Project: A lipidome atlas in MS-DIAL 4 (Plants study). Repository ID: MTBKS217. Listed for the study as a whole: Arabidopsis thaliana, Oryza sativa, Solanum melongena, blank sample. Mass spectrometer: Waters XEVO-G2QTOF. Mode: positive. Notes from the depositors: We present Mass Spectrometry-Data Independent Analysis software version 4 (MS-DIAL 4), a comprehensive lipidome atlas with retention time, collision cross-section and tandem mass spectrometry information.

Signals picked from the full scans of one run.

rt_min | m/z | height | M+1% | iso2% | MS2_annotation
0.24 | 184.082 | 3.7e3 | 22 | - |
0.24 | 310.165 | 3.9e4 | 18 | 2 | C16H24NO5 [M]+
0.24 | 579.169 | 1.3e4 | 22 | - |
0.24 | 277.166 | 8.0e3 | - | - |
0.24 | 617.126 | 5.6e3 | - | - |
0.24 | 433.110 | 4.2e3 | - | - |
0.27 | 146.064 | 8.7e4 | 9 | 5 |
0.27 | 130.160 | 3.4e4 | - | - |
0.27 | 104.108 | 8.2e3 | - | - |
0.27 | 425.156 | 7.7e3 | - | - |
0.27 | 118.087 | 7.2e3 | - | - |
0.27 | 132.049 | 5.3e3 | - | - |
0.27 | 160.079 | 5.1e3 | 7 | - |
0.27 | 425.084 | 3.0e3 | - | - |
0.27 | 303.049 | 2.8e3 | - | - |
0.30 | 178.036 | 5.2e5 | 8 | 10 |
0.30 | 114.038 | 1.2e5 | 6 | 4 |
0.30 | 202.127 | 1.8e4 | - | - |
0.30 | 207.139 | 5.1e3 | - | - |
0.30 | 118.070 | 4.6e3 | - | - |
0.30 | 105.038 | 4.0e3 | - | - |
0.34 | 192.052 | 4.1e4 | 8 | - |
0.34 | 197.117 | 3.2e3 | - | - |
0.37 | 225.150 | 3.8e3 | - | - |
0.40 | 220.083 | 2.2e4 | - | - |
0.40 | 171.150 | 8.5e3 | - | - |
0.40 | 130.066 | 2.9e3 | - | - |
0.45 | 234.098 | 9.7e4 | 14 | 9 |
0.45 | 177.055 | 5.0e3 | - | - |
0.45 | 181.123 | 3.4e3 | - | - |
0.47 | 199.133 | 5.6e3 | - | - |
0.48 | 199.181 | 3.9e3 | 11 | - |
0.64 | 225.196 | 4.9e3 | - | - |
0.66 | 415.210 | 1.7e4 | 25 | - |
0.67 | 432.235 | 6.3e3 | 28 | - |
0.87 | 293.210 | 5.6e3 | 27 | - |
0.92 | 227.164 | 1.1e4 | 17 | - |
0.99 | 452.320 | 4.3e3 | - | - |
1.12 | 599.406 | 2.8e3 | - | - |
1.18 | 220.112 | 2.5e4 | 20 | - | C16H14N+
1.20 | 219.104 | 2.8e3 | - | - |
1.24 | 316.284 | 4.1e3 | 23 | - |
1.29 | 149.024 | 1.2e5 | 9 | 1 |
1.29 | 279.159 | 1.2e5 | 19 | 3 |
1.29 | 205.086 | 6.4e4 | 14 | 1 | C12H13O3+
1.29 | 265.143 | 1.1e4 | - | - |
1.29 | 209.081 | 8.8e3 | - | - |
1.29 | 301.139 | 6.5e3 | - | - |
1.29 | 191.070 | 4.2e3 | - | - |
1.29 | 167.034 | 3.5e3 | - | - |
1.35 | 792.487 | 1.9e4 | 37 | 15 |
1.35 | 775.464 | 4.4e3 | 39 | 13 |
1.38 | 417.335 | 7.1e3 | 26 | - |
1.38 | 518.325 | 4.2e3 | 30 | - |
1.39 | 982.574 | 3.6e3 | 54 | 20 |
1.46 | 318.299 | 7.1e3 | 18 | 4 |
1.47 | 342.263 | 4.4e3 | - | - |
1.48 | 347.218 | 4.3e3 | - | - |
1.49 | 325.237 | 1.1e4 | 23 | 2 |
1.49 | 233.190 | 5.0e3 | 18 | - |
1.50 | 409.273 | 1.1e4 | 26 | 4 |
1.52 | 532.347 | 3.5e3 | 19 | - |
1.55 | 583.413 | 6.3e3 | - | - |
1.57 | 584.417 | 3.1e3 | - | - |
1.65 | 820.518 | 9.9e3 | 50 | 17 |
1.65 | 520.337 | 7.6e3 | 26 | 9 |
1.66 | 583.417 | 3.1e3 | - | - |
1.68 | 737.532 | 4.2e3 | - | - |
1.69 | 409.273 | 5.2e3 | 29 | - |
1.69 | 736.530 | 9.7e3 | - | - |
1.73 | 618.425 | 5.1e3 | - | - |
1.80 | 504.323 | 5.5e3 | 32 | - |
1.81 | 836.458 | 3.2e3 | - | - |
1.82 | 1045.317 | 1.9e4 | 17 | - |
1.82 | 1045.066 | 1.5e4 | 111 | - |
1.82 | 1045.819 | 1.2e4 | - | - |
1.82 | 1044.819 | 7.3e3 | - | - |
1.82 | 1048.818 | 4.4e3 | 80 | - |
1.82 | 1048.575 | 3.5e3 | 128 | - |
1.83 | 1048.826 | 5.1e3 | 70 | - |
1.87 | 496.339 | 1.4e4 | 26 | - | LPC 16:0, C24H50NO7P [M+H]+
1.87 | 615.247 | 2.8e3 | - | - |
1.92 | 1041.329 | 3.7e4 | 9 | - |
1.92 | 1041.079 | 2.7e4 | 114 | - |
1.92 | 1041.829 | 2.3e4 | - | - |
1.92 | 1040.827 | 1.2e4 | - | - |
1.94 | 1044.580 | 8.1e3 | 102 | - |
1.95 | 1044.832 | 8.8e3 | 79 | - |
1.95 | 393.280 | 7.3e3 | - | - |
1.95 | 1044.332 | 3.1e3 | - | - |
1.99 | 353.269 | 1.0e5 | 26 | 3 |
1.99 | 370.295 | 5.8e4 | 24 | - |
1.99 | 375.252 | 3.8e4 | 24 | - |
1.99 | 261.221 | 2.3e4 | 12 | - |
1.99 | 335.258 | 7.6e3 | 24 | - |
1.99 | 243.211 | 5.0e3 | - | - |
1.99 | 384.310 | 4.0e3 | - | - |
1.99 | 391.224 | 2.8e3 | - | - |
2.04 | 619.435 | 2.1e4 | 31 | 7 |
2.04 | 618.429 | 1.5e4 | - | - |
2.05 | 601.420 | 3.5e3 | - | - |
2.08 | 259.206 | 3.9e3 | - | - |
2.09 | 285.221 | 3.5e3 | - | - |
2.14 | 566.382 | 4.9e5 | 30 | 6 |
2.14 | 588.365 | 4.3e3 | 37 | - |
2.15 | 383.316 | 4.1e3 | 18 | - |
2.16 | 629.258 | 8.4e3 | 57 | 26 |
2.17 | 628.250 | 5.7e3 | - | - |
2.24 | 280.263 | 4.0e3 | - | - |
2.29 | 355.284 | 6.8e4 | 23 | - |
2.29 | 372.311 | 5.7e4 | 27 | - |
2.29 | 263.236 | 4.1e4 | 19 | - |
2.29 | 377.266 | 4.0e4 | 19 | 2 |
2.29 | 337.273 | 2.0e4 | - | - |
2.29 | 245.225 | 9.2e3 | - | - |
2.29 | 393.241 | 3.1e3 | - | - |
2.34 | 593.276 | 1.1e4 | - | - |
2.34 | 646.459 | 7.2e3 | 50 | 20 |
2.36 | 826.523 | 7.5e3 | 50 | 17 |
2.37 | 256.263 | 3.0e4 | 19 | - |
2.40 | 1067.687 | 4.9e3 | 33 | - |
2.40 | 660.424 | 3.0e3 | 15 | - |
2.42 | 784.477 | 6.8e3 | 44 | - |
2.43 | 585.428 | 2.8e3 | - | - |
2.45 | 1154.336 | 7.3e3 | 107 | - |
2.45 | 1155.337 | 4.7e3 | - | - |
2.46 | 778.510 | 3.8e3 | - | - |
2.49 | 282.279 | 9.6e4 | 21 | 2 |
2.49 | 331.284 | 2.4e4 | 24 | - |
2.49 | 313.273 | 9.7e3 | - | - |
2.49 | 353.267 | 8.0e3 | - | - |
2.49 | 563.551 | 4.5e3 | - | - |
2.55 | 583.414 | 6.5e4 | 41 | 12 |
2.55 | 565.404 | 2.2e4 | 42 | 12 |
2.55 | 181.123 | 7.1e3 | 14 | - |
2.55 | 828.533 | 4.5e3 | 73 | - |
2.55 | 840.536 | 3.2e3 | - | - |
2.58 | 601.423 | 3.0e5 | 38 | 8 | C40H57O4+
2.58 | 600.416 | 1.4e5 | - | - |
2.58 | 636.426 | 4.5e3 | - | - |
2.61 | 357.300 | 2.2e4 | - | - | C21H41O4+
2.61 | 374.326 | 8.0e3 | - | - |
2.61 | 339.290 | 6.5e3 | - | - |
2.61 | 415.300 | 3.9e3 | - | - |
2.64 | 786.488 | 1.1e4 | 49 | - |
2.64 | 820.549 | 3.4e3 | 67 | - |
2.67 | 607.290 | 1.3e4 | 51 | - |
2.69 | 780.522 | 1.5e4 | 44 | - |
2.69 | 796.517 | 1.4e4 | 34 | - |
2.69 | 745.487 | 8.2e3 | 22 | 14 |
2.69 | 785.477 | 7.5e3 | - | - |
2.69 | 778.509 | 7.5e3 | 47 | - |
2.71 | 1007.548 | 3.0e3 | 63 | - |
2.73 | 601.423 | 4.9e5 | 39 | 8 | C40H57O4+
2.73 | 228.197 | 1.2e4 | - | - |
2.73 | 1071.895 | 5.6e3 | 26 | - |
2.73 | 986.599 | 5.2e3 | 40 | - |
2.73 | 1072.227 | 4.6e3 | - | - |
2.73 | 1072.561 | 3.5e3 | - | - |
2.75 | 804.536 | 5.8e3 | - | - |
2.75 | 400.342 | 3.9e3 | - | - |
2.75 | 383.315 | 3.8e3 | - | - |
2.75 | 842.552 | 2.8e3 | - | - |
2.76 | 810.528 | 2.9e3 | 44 | - |
2.77 | 599.408 | 5.7e3 | - | - |
2.80 | 762.488 | 2.2e4 | 47 | 12 |
2.80 | 800.507 | 5.2e3 | 51 | - |
2.80 | 822.560 | 5.2e3 | - | - |
2.86 | 311.238 | 3.9e3 | - | - |
2.88 | 284.295 | 4.8e4 | - | - |
2.88 | 848.578 | 2.2e4 | 51 | - |
2.88 | 228.197 | 8.4e3 | - | - |
2.88 | 433.798 | 4.4e3 | 56 | - |
2.88 | 1072.564 | 3.9e3 | - | - |
2.88 | 441.794 | 3.3e3 | - | - |
2.88 | 1071.561 | 3.0e3 | 164 | - |
2.92 | 806.530 | 2.9e4 | 45 | - |
2.94 | 796.545 | 3.5e3 | - | - |
2.94 | 812.544 | 3.4e3 | - | - |
2.96 | 776.505 | 1.3e4 | 41 | - |
2.96 | 310.311 | 5.0e3 | - | - |
2.98 | 1066.225 | 6.3e3 | 193 | - |
2.98 | 1072.234 | 5.3e3 | 103 | - |
2.99 | 824.550 | 8.5e3 | 45 | 17 |
2.99 | 359.315 | 6.6e3 | - | - |
2.99 | 829.488 | 3.1e3 | - | - |
3.01 | 813.516 | 4.3e3 | 56 | 10 |
3.01 | 773.515 | 3.7e3 | 58 | - |
3.03 | 341.339 | 3.1e3 | - | - |
3.05 | 850.594 | 2.9e4 | 55 | 16 |
3.05 | 385.331 | 2.6e4 | - | - |
3.05 | 434.805 | 5.1e3 | 44 | - |
3.11 | 808.546 | 3.2e4 | 51 | 14 |
3.11 | 586.434 | 1.1e4 | 16 | - |
3.11 | 788.535 | 4.2e3 | - | - |
3.11 | 421.780 | 3.0e3 | - | - |
3.14 | 798.584 | 3.7e4 | - | - |
3.14 | 803.540 | 6.3e3 | 50 | - |
3.14 | 424.791 | 3.9e3 | 60 | - |
3.17 | 391.283 | 5.8e5 | 25 | 4 |
